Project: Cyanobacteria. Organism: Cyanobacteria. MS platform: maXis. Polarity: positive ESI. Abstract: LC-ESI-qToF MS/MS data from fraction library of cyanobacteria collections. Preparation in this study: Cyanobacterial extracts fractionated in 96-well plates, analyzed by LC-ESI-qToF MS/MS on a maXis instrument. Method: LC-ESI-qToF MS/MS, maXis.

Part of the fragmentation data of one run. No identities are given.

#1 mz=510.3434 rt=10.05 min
- 140.1084 (6)
- 178.1107 (7)
- 188.1033 (8)
- 210.1145 (7)
- 262.8801 (6)
- 270.1387 (6)
- 291.8001 (7)
- 299.6826 (7)
- 373.2155 (8)
- 413.2834 (7)
- 444.1954 (10)
- 453.7932 (8)
- 471.8022 (7)
- 478.7839 (7)
- 483.2538 (7)
- 500.3520 (6)
- 507.8376 (10)
- 507.8690 (6)
- 508.3688 (10)
- 508.4404 (10)
- 508.5793 (62)
- 510.3451 (100)

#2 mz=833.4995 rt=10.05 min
- 50.0545 (5)
- 174.1118 (5)
- 209.1319 (5)
- 226.9530 (7)
- 237.2231 (5)
- 248.2547 (6)
- 259.0764 (5)
- 299.0799 (5)
- 308.0683 (5)
- 311.2674 (6)
- 313.2765 (5)
- 349.2358 (9)
- 372.1934 (5)
- 403.4057 (6)
- 407.2364 (5)
- 495.2935 (22)
- 511.2812 (7)
- 546.3567 (7)
- 581.4695 (6)
- 587.4674 (5)
- 588.4785 (5)
- 596.9194 (5)
- 605.4760 (7)
- 655.5871 (5)
- 704.3340 (5)
- 751.4915 (5)
- 757.9545 (5)
- 765.5139 (100)
- 766.5150 (42)
- 767.5253 (9)
- 767.7533 (5)
- 768.5305 (5)
- 787.4896 (11)
- 788.4830 (7)
- 813.4781 (5)
- 831.5186 (6)

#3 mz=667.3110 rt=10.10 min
- 281.1351 (6)
- 407.2282 (7)
- 417.9820 (5)
- 421.2453 (8)
- 422.2452 (10)
- 452.2207 (7)
- 465.2350 (12)
- 466.2374 (8)
- 480.2576 (6)
- 491.2496 (6)
- 492.2098 (7)
- 503.2415 (17)
- 504.2505 (7)
- 507.2849 (6)
- 521.2917 (10)
- 522.2997 (11)
- 537.2521 (6)
- 548.2375 (6)
- 549.2836 (21)
- 550.2900 (11)
- 551.2664 (8)
- 552.2822 (7)
- 561.2501 (9)
- 565.2825 (14)
- 566.2889 (29)
- 567.2911 (11)
- 575.2643 (8)
- 576.2649 (14)
- 577.2678 (6)
- 593.2819 (10)
- 594.2833 (8)
- 623.3298 (10)
- 649.3040 (9)
- 650.2946 (6)
- 664.4514 (6)
- 667.3105 (100)

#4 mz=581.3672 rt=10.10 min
- 93.0727 (6)
- 97.0359 (7)
- 121.1008 (9)
- 122.1046 (7)
- 125.0954 (8)
- 127.0418 (8)
- 130.0771 (7)
- 132.0892 (7)
- 136.0530 (7)
- 153.1240 (6)
- 169.0877 (8)
- 177.1159 (7)
- 187.1447 (7)
- 203.2020 (7)
- 205.2083 (9)
- 223.2055 (7)
- 233.1991 (7)
- 235.1147 (9)
- 268.1729 (7)
- 285.2011 (7)
- 293.2365 (7)
- 311.2579 (100)
- 312.2611 (18)
- 315.0910 (7)
- 325.2345 (16)
- 326.2349 (11)
- 328.1724 (8)
- 379.9202 (6)
- 390.2310 (6)
- 437.3214 (7)
- 561.4512 (31)
- 562.4493 (17)
- 562.5104 (6)
- 579.5012 (9)
- 579.8512 (6)
- 581.3658 (50)

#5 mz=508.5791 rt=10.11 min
- 117.0697 (9)
- 254.2836 (8)
- 284.2976 (8)
- 299.2726 (7)
- 306.8955 (7)
- 415.4143 (9)
- 451.8203 (8)
- 499.3511 (8)
- 504.8188 (7)
- 505.3578 (5)
- 506.3487 (8)
- 506.4210 (8)
- 506.5670 (9)
- 508.5810 (100)

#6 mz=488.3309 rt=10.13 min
- 129.0554 (9)
- 158.9992 (10)
- 162.0200 (10)
- 188.1017 (9)
- 216.9139 (8)
- 234.1149 (9)
- 249.1178 (8)
- 292.3545 (8)
- 318.7868 (9)
- 350.8034 (12)
- 352.3223 (9)
- 388.3187 (8)
- 415.4347 (11)
- 443.3513 (9)
- 451.7739 (9)
- 454.2776 (8)
- 471.8022 (9)
- 477.3378 (9)
- 484.0417 (8)
- 485.1590 (8)
- 485.2554 (8)
- 485.3524 (7)
- 486.3578 (14)
- 486.4242 (8)
- 486.4832 (9)
- 486.7516 (11)
- 488.3320 (100)

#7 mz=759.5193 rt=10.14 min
- 105.0715 (7)
- 129.0599 (11)
- 135.1191 (12)
- 201.1136 (8)
- 224.2046 (9)
- 233.1886 (11)
- 235.2173 (7)
- 237.2191 (12)
- 239.0559 (8)
- 251.2009 (13)
- 252.2281 (7)
- 269.2130 (21)
- 270.2095 (12)
- 291.1904 (30)
- 292.9061 (7)
- 295.1620 (7)
- 309.2431 (8)
- 311.2559 (55)
- 312.2620 (15)
- 343.2473 (11)
- 345.1449 (7)
- 356.1845 (7)
- 495.2912 (100)
- 495.3413 (11)
- 496.2939 (34)
- 509.2708 (30)
- 545.4663 (8)
- 561.4540 (22)
- 563.4614 (12)
- 579.4573 (19)
- 581.4723 (7)
- 589.3382 (9)
- 597.4581 (7)
- 601.4484 (9)
- 711.2812 (9)
- 757.5048 (8)

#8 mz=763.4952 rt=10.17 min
- 123.1212 (1)
- 127.0418 (1)
- 141.1263 (1)
- 219.2193 (1)
- 223.2048 (1)
- 229.1422 (1)
- 269.2130 (1)
- 270.2154 (1)
- 291.1913 (1)
- 292.1999 (1)
- 311.2580 (2)
- 312.2587 (2)
- 313.2715 (1)
- 314.2741 (1)
- 347.2112 (1)
- 467.3759 (1)
- 495.2919 (9)
- 496.2930 (3)
- 497.2995 (1)
- 509.2717 (4)
- 510.2746 (1)
- 512.2933 (1)
- 562.4446 (1)
- 580.4631 (1)
- 588.4802 (1)
- 601.4407 (1)
- 601.4935 (1)
- 618.4224 (1)
- 756.8439 (1)
- 760.5430 (1)
- 763.4959 (100)

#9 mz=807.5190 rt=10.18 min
- 185.0433 (10)
- 301.0875 (24)
- 302.0920 (10)
- 313.2724 (10)
- 315.1014 (7)
- 343.1350 (10)
- 357.1483 (8)
- 373.1088 (13)
- 385.1763 (21)
- 386.1873 (8)
- 392.0955 (10)
- 415.1591 (9)
- 423.2709 (10)
- 457.1989 (10)
- 471.2136 (7)
- 479.3758 (11)
- 497.3047 (28)
- 498.3145 (18)
- 498.3683 (8)
- 499.3079 (8)
- 539.2318 (7)
- 551.2472 (10)
- 551.2867 (9)
- 569.3271 (41)
- 583.3471 (13)
- 588.3109 (10)
- 611.3599 (8)
- 639.2846 (8)
- 639.3947 (9)
- 669.4130 (17)
- 670.4175 (7)
- 703.4409 (8)
- 721.4496 (8)
- 789.5115 (14)
- 790.5142 (9)
- 807.5209 (100)

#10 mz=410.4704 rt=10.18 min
- 98.9726 (4)
- 101.0227 (4)
- 122.1147 (5)
- 133.0034 (5)
- 139.0079 (4)
- 143.9915 (4)
- 151.9685 (4)
- 160.9374 (5)
- 163.9586 (4)
- 165.0191 (5)
- 165.1228 (4)
- 176.9649 (4)
- 186.9894 (5)
- 219.0527 (4)
- 219.2077 (5)
- 220.0482 (10)
- 221.0074 (4)
- 221.0458 (4)
- 224.0625 (4)
- 226.0481 (4)
- 235.0780 (4)
- 275.0496 (7)
- 282.1271 (7)
- 287.1065 (4)
- 290.1184 (5)
- 291.1084 (4)
- 308.3824 (6)
- 311.0353 (5)
- 343.1356 (5)
- 377.3740 (7)
- 385.1820 (4)
- 393.0154 (4)
- 394.2356 (4)
- 394.4030 (11)
- 399.7279 (4)
- 410.4716 (100)

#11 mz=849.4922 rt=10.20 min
- 259.0729 (13)
- 291.1879 (17)
- 299.0722 (27)
- 299.1887 (13)
- 349.2307 (15)
- 357.1533 (13)
- 397.1507 (12)
- 495.2890 (16)
- 527.2764 (14)
- 535.2827 (22)
- 536.2930 (12)
- 567.3138 (21)
- 587.4623 (73)
- 588.4672 (26)
- 603.4541 (22)
- 639.3803 (13)
- 651.3723 (61)
- 652.3727 (40)
- 653.3852 (26)
- 715.3797 (14)
- 763.4975 (22)
- 764.5055 (18)
- 765.4757 (12)
- 781.5031 (100)
- 782.5100 (47)
- 784.5005 (12)
- 803.4927 (24)
- 804.4910 (12)
- 813.4736 (67)
- 814.4795 (24)
- 815.4855 (26)
- 829.4728 (22)
- 830.4738 (16)
- 831.4756 (16)
- 847.5443 (16)
- 849.5049 (22)

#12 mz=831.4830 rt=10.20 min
- 122.1059 (9)
- 145.1042 (9)
- 147.0503 (9)
- 153.0057 (9)
- 201.1162 (10)
- 275.1898 (12)
- 299.0678 (12)
- 311.2622 (16)
- 313.1639 (9)
- 313.2744 (8)
- 355.8199 (9)
- 388.1301 (9)
- 394.2040 (8)
- 495.2991 (27)
- 495.3604 (9)
- 497.2982 (10)
- 509.2731 (10)
- 535.2839 (17)
- 566.3070 (12)
- 587.4706 (11)
- 607.3361 (9)
- 718.6301 (9)
- 745.4398 (9)
- 757.4661 (10)
- 763.4971 (100)
- 763.6160 (9)
- 764.4968 (89)
- 764.9728 (9)
- 765.5073 (37)
- 785.4803 (13)
- 788.4859 (9)
- 813.4741 (19)
- 814.4946 (11)
- 828.5304 (12)
- 829.4672 (17)
- 829.6088 (10)

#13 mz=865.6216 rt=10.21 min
- 125.0686 (9)
- 220.0320 (9)
- 252.9797 (14)
- 270.9858 (27)
- 286.9830 (15)
- 315.1155 (9)
- 365.2336 (16)
- 374.2502 (10)
- 387.0232 (17)
- 391.1080 (9)
- 414.1696 (10)
- 459.0532 (18)
- 471.1239 (23)
- 499.1226 (9)
- 501.0988 (10)
- 511.2561 (9)
- 539.2244 (9)
- 583.2504 (40)
- 584.2615 (10)
- 596.2770 (10)
- 655.2716 (22)
- 669.2874 (15)
- 691.3572 (9)
- 711.3496 (10)
- 737.3120 (10)
- 739.3429 (11)
- 755.3594 (9)
- 763.4960 (10)
- 767.3588 (46)
- 781.5007 (10)
- 851.4388 (12)
- 852.4592 (9)
- 861.6866 (10)
- 863.5636 (12)
- 863.6215 (10)
- 865.6222 (100)

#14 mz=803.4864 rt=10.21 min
- 113.1047 (25)
- 185.0400 (33)
- 225.1633 (33)
- 259.2107 (26)
- 301.0855 (48)
- 313.2765 (44)
- 371.1687 (34)
- 373.1108 (41)
- 383.1601 (25)
- 400.8031 (26)
- 410.4878 (25)
- 423.1983 (25)
- 429.1644 (36)
- 497.3049 (100)
- 498.3151 (25)
- 513.2448 (26)
- 547.3929 (26)
- 561.4390 (27)
- 563.4659 (25)
- 567.3116 (27)
- 569.3251 (94)
- 570.3247 (45)
- 582.4821 (24)
- 583.3489 (54)
- 605.5079 (25)
- 625.3918 (33)
- 626.3852 (69)
- 639.4131 (36)
- 669.4027 (26)
- 679.4495 (34)
- 680.4400 (47)
- 681.4551 (30)
- 719.4550 (31)
- 789.4973 (43)
- 790.5215 (29)
- 801.5892 (93)

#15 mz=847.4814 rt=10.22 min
- 230.9928 (14)
- 248.9985 (14)
- 275.1933 (15)
- 313.1732 (17)
- 335.2538 (21)
- 341.0480 (15)
- 349.2345 (28)
- 353.2651 (31)
- 365.2225 (16)
- 507.3689 (22)
- 511.2925 (17)
- 535.2870 (16)
- 566.8997 (15)
- 567.3122 (18)
- 585.4521 (14)
- 587.4625 (100)
- 588.4687 (50)
- 589.4668 (35)
- 603.4583 (44)
- 604.4638 (15)
- 651.3690 (50)
- 652.3698 (22)
- 715.3759 (33)
- 763.4796 (23)
- 781.5065 (59)
- 782.5150 (38)
- 798.4537 (17)
- 803.4865 (20)
- 804.5125 (20)
- 807.9999 (25)
- 813.4763 (87)
- 814.4849 (65)
- 815.4868 (32)
- 829.4626 (41)
- 830.4749 (31)
- 847.4794 (40)

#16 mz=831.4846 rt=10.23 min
- 155.0685 (6)
- 187.1421 (5)
- 207.0274 (5)
- 207.0646 (6)
- 281.0575 (9)
- 291.1964 (5)
- 297.0902 (5)
- 299.0712 (9)
- 313.1744 (8)
- 313.2787 (12)
- 349.2328 (5)
- 352.2775 (5)
- 381.2754 (5)
- 494.5771 (6)
- 495.2948 (13)
- 496.3077 (5)
- 509.2611 (5)
- 529.2651 (5)
- 535.2759 (5)
- 551.2897 (8)
- 552.2856 (6)
- 570.4261 (5)
- 587.4648 (9)
- 588.4792 (6)
- 605.4807 (6)
- 703.3782 (5)
- 705.4185 (9)
- 763.3998 (6)
- 763.4954 (100)
- 764.4969 (55)
- 765.5085 (25)
- 766.5089 (6)
- 785.4737 (10)
- 786.4865 (7)
- 787.4898 (5)
- 831.4786 (7)

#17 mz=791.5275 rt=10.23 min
- 126.0679 (8)
- 127.1114 (7)
- 145.0995 (7)
- 149.1018 (8)
- 180.0817 (6)
- 209.0081 (7)
- 215.1353 (9)
- 226.9482 (13)
- 229.0899 (7)
- 239.2375 (7)
- 243.0824 (7)
- 301.0830 (8)
- 313.2737 (17)
- 317.2099 (13)
- 325.1759 (8)
- 325.2118 (7)
- 399.7283 (7)
- 400.2219 (7)
- 430.9189 (10)
- 491.2641 (10)
- 492.2427 (10)
- 497.3072 (20)
- 498.3022 (7)
- 499.3082 (7)
- 509.2603 (7)
- 539.2803 (19)
- 586.8380 (7)
- 679.4052 (12)
- 680.3994 (9)
- 754.9655 (7)
- 773.4910 (7)
- 776.4830 (7)
- 787.5688 (9)
- 789.5123 (12)
- 789.6663 (12)
- 791.5264 (100)

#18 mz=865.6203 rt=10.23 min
- 125.9394 (11)
- 190.0942 (13)
- 217.0839 (11)
- 270.9847 (27)
- 294.9910 (13)
- 301.2201 (13)
- 327.1277 (12)
- 373.2346 (13)
- 387.0371 (13)
- 415.1067 (11)
- 459.0528 (26)
- 511.1170 (14)
- 515.1208 (12)
- 539.3201 (12)
- 561.4159 (13)
- 567.2999 (17)
- 569.2194 (13)
- 579.4698 (13)
- 583.2513 (31)
- 584.2520 (13)
- 625.2708 (11)
- 655.2720 (36)
- 676.3059 (11)
- 679.4099 (11)
- 683.3022 (15)
- 725.3426 (11)
- 755.3635 (16)
- 767.3638 (69)
- 797.4147 (13)
- 845.4236 (12)
- 846.4189 (15)
- 848.3947 (13)
- 851.4547 (17)
- 863.4015 (12)
- 863.5714 (14)
- 865.6168 (100)

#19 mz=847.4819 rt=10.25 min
- 299.0680 (12)
- 314.2747 (13)
- 325.2314 (15)
- 350.2354 (14)
- 353.2716 (16)
- 481.3223 (11)
- 495.3015 (11)
- 507.3683 (11)
- 511.2456 (11)
- 527.2875 (12)
- 544.2587 (13)
- 567.3094 (12)
- 587.4637 (83)
- 588.4682 (28)
- 603.4544 (29)
- 604.4689 (26)
- 635.4144 (13)
- 651.3691 (58)
- 715.3672 (35)
- 716.3813 (16)
- 729.3986 (11)
- 733.3712 (13)
- 763.4907 (11)
- 766.4939 (12)
- 781.3606 (11)
- 781.5035 (50)
- 782.5114 (20)
- 803.4775 (18)
- 813.4796 (100)
- 814.4811 (76)
- 815.4855 (25)
- 816.4925 (17)
- 829.4769 (52)
- 830.4733 (30)
- 831.4470 (11)
- 847.4805 (25)

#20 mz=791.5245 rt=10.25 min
- 96.0873 (3)
- 145.0564 (3)
- 155.0710 (4)
- 173.1363 (4)
- 179.1802 (3)
- 180.0872 (3)
- 229.1653 (4)
- 239.2222 (3)
- 241.0450 (4)
- 243.0806 (4)
- 281.1153 (5)
- 292.3002 (4)
- 313.2780 (9)
- 415.3213 (4)
- 437.3303 (4)
- 467.5623 (4)
- 475.3340 (4)
- 491.3647 (5)
- 495.2757 (4)
- 497.3053 (15)
- 498.3116 (7)
- 509.3185 (4)
- 535.2905 (10)
- 536.2745 (5)
- 537.3826 (4)
- 539.2960 (5)
- 540.2863 (4)
- 543.2924 (5)
- 554.3411 (4)
- 563.4600 (6)
- 673.3436 (4)
- 681.4506 (3)
- 725.4017 (4)
- 776.5112 (4)
- 789.5175 (4)
- 791.5271 (100)

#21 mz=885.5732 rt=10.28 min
- 247.0269 (3)
- 269.1941 (3)
- 301.1400 (5)
- 364.1430 (3)
- 373.1808 (3)
- 409.3195 (5)
- 410.4730 (16)
- 413.2645 (42)
- 413.4047 (3)
- 414.2695 (17)
- 414.3036 (4)
- 415.2636 (7)
- 438.3337 (5)
- 444.8625 (3)
- 449.8679 (4)
- 492.5740 (4)
- 494.5688 (23)
- 495.2988 (100)
- 495.5672 (13)
- 496.3042 (35)
- 497.3080 (7)
- 512.6074 (3)
- 652.3956 (3)
- 679.7990 (3)
- 821.5817 (4)
- 844.9719 (3)
- 881.5717 (3)
- 885.5734 (13)

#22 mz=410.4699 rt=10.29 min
- 97.0241 (7)
- 111.9815 (7)
- 171.1359 (10)
- 186.1360 (11)
- 201.0091 (8)
- 214.9922 (8)
- 219.0561 (10)
- 220.0470 (10)
- 233.0228 (9)
- 237.2283 (16)
- 242.2794 (8)
- 247.0363 (8)
- 271.1537 (8)
- 275.0381 (8)
- 285.1272 (10)
- 301.1368 (19)
- 302.1511 (8)
- 310.2343 (9)
- 341.8069 (8)
- 367.1992 (8)
- 370.6973 (9)
- 386.4774 (8)
- 393.3670 (16)
- 410.4703 (100)

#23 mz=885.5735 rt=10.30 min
- 135.0080 (7)
- 226.9519 (9)
- 229.1350 (7)
- 272.0491 (5)
- 287.9673 (5)
- 301.0934 (7)
- 301.1387 (5)
- 304.9495 (5)
- 316.9627 (5)
- 335.1426 (5)
- 357.2069 (5)
- 360.1735 (6)
- 405.8397 (6)
- 410.4723 (31)
- 411.8441 (5)
- 412.3006 (5)
- 413.2624 (37)
- 414.2727 (21)
- 415.2926 (6)
- 493.5594 (5)
- 494.5663 (37)
- 495.2991 (100)
- 495.5710 (13)
- 496.3041 (39)
- 496.5684 (6)
- 513.3042 (5)
- 536.3194 (6)
- 553.3009 (5)
- 562.4868 (6)
- 601.2988 (7)
- 723.3977 (5)
- 763.5020 (6)
- 821.6342 (5)
- 882.5937 (6)
- 883.6454 (6)
- 885.5856 (12)

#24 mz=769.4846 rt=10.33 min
- 97.0256 (4)
- 121.1008 (4)
- 133.0986 (4)
- 145.0420 (4)
- 158.9693 (4)
- 177.1663 (4)
- 199.0949 (4)
- 201.1333 (4)
- 223.1342 (4)
- 226.9504 (14)
- 278.2626 (4)
- 294.9466 (5)
- 307.2261 (7)
- 315.2594 (4)
- 335.3358 (4)
- 339.2543 (4)
- 362.9245 (5)
- 414.4130 (4)
- 430.9187 (6)
- 431.1668 (4)
- 457.0518 (4)
- 469.2795 (7)
- 491.2628 (14)
- 492.2647 (17)
- 498.9022 (4)
- 511.2881 (10)
- 520.3045 (9)
- 634.4532 (5)
- 640.5338 (5)
- 668.6517 (4)
- 746.1484 (4)
- 765.5019 (28)
- 766.5119 (28)
- 766.6290 (4)
- 767.5205 (10)
- 769.4832 (100)

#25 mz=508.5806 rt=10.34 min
- 256.2999 (6)
- 302.1027 (8)
- 306.8958 (8)
- 360.3254 (11)
- 371.8900 (9)
- 413.2614 (10)
- 424.7970 (10)
- 451.8585 (10)
- 454.2605 (8)
- 469.1601 (8)
- 492.5638 (8)
- 505.4273 (6)
- 506.1256 (9)
- 506.4775 (6)
- 506.5605 (11)
- 508.5798 (100)

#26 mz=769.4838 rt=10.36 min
- 149.1333 (6)
- 158.9841 (6)
- 173.1466 (8)
- 185.0405 (6)
- 190.1572 (6)
- 226.9519 (15)
- 227.9657 (6)
- 229.1410 (5)
- 243.0799 (9)
- 263.2383 (6)
- 283.9453 (6)
- 303.0685 (6)
- 308.2253 (11)
- 313.2733 (6)
- 314.2754 (6)
- 341.2109 (6)
- 430.9104 (8)
- 433.1816 (6)
- 434.3838 (9)
- 468.9832 (7)
- 483.2273 (5)
- 485.0617 (6)
- 491.2602 (39)
- 492.2646 (6)
- 493.8911 (6)
- 496.3249 (6)
- 519.2899 (12)
- 520.2860 (9)
- 591.4997 (7)
- 750.5038 (6)
- 757.4007 (6)
- 765.5113 (30)
- 765.7186 (8)
- 766.5144 (38)
- 767.5117 (26)
- 769.4853 (100)

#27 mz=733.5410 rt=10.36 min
- 119.0854 (2)
- 182.9697 (2)
- 226.9494 (2)
- 235.1361 (2)
- 235.1880 (2)
- 305.1682 (2)
- 307.2372 (3)
- 332.3101 (2)
- 360.3170 (2)
- 391.2856 (3)
- 426.1311 (3)
- 430.9118 (3)
- 447.3342 (2)
- 494.5738 (2)
- 495.5644 (2)
- 507.3351 (2)
- 510.3341 (2)
- 550.4673 (3)
- 572.5433 (2)
- 573.4628 (2)
- 646.5976 (2)
- 668.4455 (3)
- 671.4953 (3)
- 729.5749 (1)
- 730.9446 (3)
- 731.5322 (5)
- 733.5391 (100)

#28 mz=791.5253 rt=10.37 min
- 165.0948 (9)
- 185.0486 (8)
- 213.1081 (9)
- 226.9532 (9)
- 239.2369 (8)
- 312.2815 (9)
- 313.2763 (14)
- 355.1446 (9)
- 357.1484 (9)
- 371.1670 (10)
- 385.1325 (9)
- 389.0366 (8)
- 418.3035 (9)
- 419.2362 (9)
- 451.3731 (100)
- 452.3777 (53)
- 453.3852 (11)
- 454.2688 (9)
- 493.2852 (10)
- 493.3913 (8)
- 495.1525 (9)
- 510.3206 (9)
- 515.8615 (9)
- 535.2750 (14)
- 547.4688 (11)
- 582.3334 (9)
- 582.8523 (9)
- 589.0625 (9)
- 623.4269 (10)
- 653.2751 (10)
- 694.4486 (9)
- 777.5757 (8)
- 787.6202 (9)
- 788.5701 (11)
- 789.5040 (24)
- 791.5215 (54)

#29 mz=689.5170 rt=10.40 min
- 149.1356 (2)
- 151.0694 (2)
- 155.1046 (2)
- 158.9664 (2)
- 252.8825 (2)
- 321.1575 (1)
- 360.3286 (1)
- 420.8880 (2)
- 467.3715 (4)
- 468.3825 (2)
- 479.2232 (2)
- 508.5952 (2)
- 520.2280 (2)
- 549.2814 (2)
- 588.4536 (1)
- 588.5115 (2)
- 612.4527 (2)
- 650.3020 (2)
- 661.2449 (2)
- 668.8104 (2)
- 670.5513 (2)
- 676.0877 (1)
- 685.4295 (3)
- 685.5550 (2)
- 686.4374 (2)
- 686.5663 (2)
- 687.4551 (2)
- 689.5146 (100)

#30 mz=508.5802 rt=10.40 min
- 158.9588 (5)
- 175.9548 (5)
- 200.0647 (5)
- 226.9470 (4)
- 256.2581 (5)
- 270.3152 (4)
- 271.3206 (5)
- 272.7979 (6)
- 306.9022 (5)
- 315.8048 (5)
- 336.8095 (5)
- 411.4738 (5)
- 447.2034 (5)
- 470.3674 (6)
- 471.8232 (6)
- 477.4428 (5)
- 492.5440 (4)
- 493.5698 (7)
- 505.3364 (5)
- 505.8160 (5)
- 506.3568 (8)
- 506.5523 (5)
- 508.5806 (100)

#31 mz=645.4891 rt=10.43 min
- 125.0553 (3)
- 127.0755 (4)
- 197.1311 (3)
- 209.1203 (3)
- 226.9539 (4)
- 252.8796 (3)
- 362.9237 (4)
- 371.2301 (4)
- 388.8611 (4)
- 454.8716 (3)
- 466.5381 (3)
- 471.3181 (4)
- 494.5594 (3)
- 621.3813 (3)
- 622.3641 (3)
- 631.5738 (4)
- 637.3040 (3)
- 642.4033 (4)
- 645.4899 (100)

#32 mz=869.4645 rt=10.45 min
- 158.9690 (2)
- 210.9647 (2)
- 226.9515 (3)
- 229.0823 (2)
- 242.9867 (2)
- 256.9726 (1)
- 270.9868 (2)
- 272.9838 (2)
- 286.9821 (2)
- 329.0314 (2)
- 401.0543 (2)
- 410.4826 (2)
- 494.5680 (2)
- 498.8956 (2)
- 543.1472 (2)
- 583.2504 (9)
- 584.2539 (3)
- 585.2465 (3)
- 595.2079 (2)
- 596.2155 (2)
- 655.2720 (6)
- 683.3425 (2)
- 697.3125 (3)
- 715.4006 (1)
- 755.3580 (2)
- 756.3610 (2)
- 763.5083 (2)
- 767.3619 (35)
- 768.3620 (19)
- 769.3623 (4)
- 770.3621 (2)
- 851.4569 (4)
- 866.6158 (2)
- 867.4449 (2)
- 867.5565 (2)
- 869.4661 (100)

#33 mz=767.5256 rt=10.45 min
- 109.1000 (3)
- 145.0587 (4)
- 201.1671 (4)
- 209.1366 (4)
- 213.0820 (3)
- 219.1679 (5)
- 226.9477 (5)
- 234.2000 (4)
- 271.1438 (4)
- 275.1998 (5)
- 291.1863 (5)
- 311.2594 (6)
- 362.9212 (5)
- 376.9736 (3)
- 388.2165 (3)
- 455.0964 (5)
- 455.2832 (3)
- 467.3811 (4)
- 481.7496 (4)
- 495.2894 (33)
- 497.2939 (4)
- 498.8987 (9)
- 509.2671 (4)
- 511.2821 (7)
- 512.2723 (4)
- 513.3009 (15)
- 514.3102 (8)
- 537.3267 (3)
- 605.4766 (7)
- 634.8729 (4)
- 726.2482 (4)
- 763.4926 (31)
- 764.5005 (29)
- 765.5057 (44)
- 765.5445 (46)
- 767.5272 (100)

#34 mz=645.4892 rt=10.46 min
- 122.0708 (2)
- 123.0292 (2)
- 125.9405 (2)
- 147.1203 (2)
- 153.0033 (2)
- 198.0766 (2)
- 226.9559 (2)
- 278.1496 (2)
- 306.9076 (2)
- 343.1807 (2)
- 363.9264 (2)
- 437.3507 (2)
- 460.2101 (2)
- 510.8468 (2)
- 533.1641 (3)
- 559.4838 (2)
- 613.3943 (2)
- 614.4743 (2)
- 626.1930 (2)
- 627.7529 (2)
- 628.2916 (2)
- 628.8555 (2)
- 642.4155 (2)
- 642.5103 (1)
- 643.4077 (2)
- 643.4689 (2)
- 643.5507 (1)
- 645.4906 (100)

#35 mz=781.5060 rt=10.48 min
- 111.0838 (1)
- 158.9664 (1)
- 201.0372 (2)
- 226.9505 (2)
- 275.2063 (1)
- 311.2522 (2)
- 314.2917 (1)
- 315.1141 (2)
- 357.1458 (2)
- 358.1673 (1)
- 367.1451 (1)
- 397.1415 (3)
- 429.1695 (1)
- 430.9088 (2)
- 431.3138 (3)
- 469.2071 (2)
- 473.2944 (1)
- 483.2037 (2)
- 495.2905 (6)
- 496.2953 (5)
- 497.3100 (2)
- 503.7101 (1)
- 510.8511 (2)
- 544.4132 (1)
- 567.3112 (4)
- 568.3109 (3)
- 569.3264 (2)
- 609.3881 (2)
- 651.3716 (27)
- 652.3708 (10)
- 653.3776 (2)
- 681.4204 (4)
- 682.4153 (3)
- 778.5569 (2)
- 779.5081 (3)
- 781.5060 (100)

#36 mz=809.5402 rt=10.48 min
- 201.0330 (6)
- 227.0517 (12)
- 259.0761 (6)
- 291.1155 (6)
- 301.0990 (12)
- 313.2729 (16)
- 314.2775 (6)
- 315.0985 (7)
- 357.1451 (7)
- 373.1108 (10)
- 385.1803 (14)
- 389.2681 (6)
- 401.1431 (6)
- 469.2502 (6)
- 481.2359 (6)
- 494.5699 (9)
- 495.2910 (22)
- 497.2459 (9)
- 497.2977 (7)
- 563.4636 (11)
- 567.3121 (6)
- 568.3021 (5)
- 595.3504 (6)
- 609.3555 (7)
- 623.3932 (6)
- 638.3865 (6)
- 639.3954 (5)
- 667.3990 (9)
- 679.3663 (7)
- 681.4067 (9)
- 721.4425 (10)
- 722.4599 (5)
- 767.3137 (8)
- 791.5414 (10)
- 807.5291 (18)
- 809.5499 (100)

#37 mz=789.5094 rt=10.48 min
- 107.9636 (6)
- 139.1441 (6)
- 158.9740 (7)
- 163.1103 (8)
- 206.1204 (7)
- 245.1378 (6)
- 257.1895 (7)
- 275.1766 (6)
- 313.2732 (12)
- 315.1898 (10)
- 321.1648 (6)
- 325.2762 (7)
- 371.2874 (8)
- 375.1054 (6)
- 424.2267 (7)
- 448.2564 (8)
- 494.4306 (6)
- 494.5700 (7)
- 497.3134 (13)
- 498.3084 (6)
- 531.3731 (6)
- 539.2614 (11)
- 539.2946 (6)
- 620.3196 (6)
- 631.5033 (6)
- 655.3716 (6)
- 665.3914 (7)
- 673.3273 (6)
- 702.8533 (7)
- 722.4982 (6)
- 756.5352 (6)
- 786.4789 (8)
- 787.4803 (8)
- 787.5362 (6)
- 787.6306 (6)
- 789.5103 (100)

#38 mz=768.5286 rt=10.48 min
- 151.1159 (4)
- 158.9640 (10)
- 171.1228 (5)
- 226.9482 (13)
- 227.1297 (4)
- 243.0859 (7)
- 275.1750 (4)
- 275.1989 (9)
- 311.2610 (4)
- 313.2712 (10)
- 314.2762 (13)
- 345.2559 (4)
- 349.2394 (6)
- 362.9300 (7)
- 468.0696 (4)
- 495.2940 (17)
- 496.2927 (9)
- 497.3019 (7)
- 498.9080 (12)
- 511.2834 (5)
- 513.3036 (18)
- 514.3046 (6)
- 543.2993 (5)
- 566.8921 (7)
- 587.4645 (11)
- 588.4812 (9)
- 589.4751 (5)
- 593.3597 (4)
- 634.8755 (5)
- 749.7404 (5)
- 763.4612 (4)
- 764.4965 (38)
- 765.5214 (34)
- 766.5382 (35)
- 766.9095 (4)
- 768.5281 (100)

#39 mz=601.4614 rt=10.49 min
- 133.1022 (2)
- 157.0949 (2)
- 161.1319 (2)
- 187.0739 (2)
- 197.9757 (2)
- 201.1106 (3)
- 226.9477 (2)
- 237.2220 (2)
- 263.1359 (2)
- 313.2669 (2)
- 324.8814 (2)
- 345.1441 (2)
- 352.8078 (2)
- 362.9322 (3)
- 363.9263 (2)
- 376.3052 (2)
- 398.8927 (2)
- 399.2784 (2)
- 476.1566 (2)
- 581.3790 (1)
- 582.5068 (2)
- 583.5291 (2)
- 594.1454 (2)
- 598.5830 (2)
- 599.3737 (2)
- 599.4357 (3)
- 599.4921 (2)
- 599.6304 (2)
- 599.8693 (2)
- 599.9211 (1)
- 601.4646 (100)

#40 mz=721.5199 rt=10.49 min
- 199.0909 (8)
- 205.1671 (7)
- 229.1017 (6)
- 243.0854 (5)
- 247.2082 (5)
- 252.8781 (8)
- 276.1647 (8)
- 296.2570 (6)
- 317.9058 (6)
- 327.1707 (6)
- 331.1608 (6)
- 358.3700 (6)
- 428.9046 (6)
- 441.1715 (9)
- 453.8784 (5)
- 470.2899 (7)
- 481.5398 (7)
- 494.5747 (6)
- 547.3661 (6)
- 583.8952 (6)
- 597.3516 (6)
- 616.4887 (5)
- 634.8639 (5)
- 661.4806 (6)
- 685.4369 (10)
- 686.4467 (10)
- 713.2354 (6)
- 717.4514 (6)
- 717.6007 (6)
- 717.7927 (7)
- 718.8229 (6)
- 719.4740 (24)
- 719.5223 (13)
- 719.6068 (6)
- 719.8066 (7)
- 721.5227 (100)
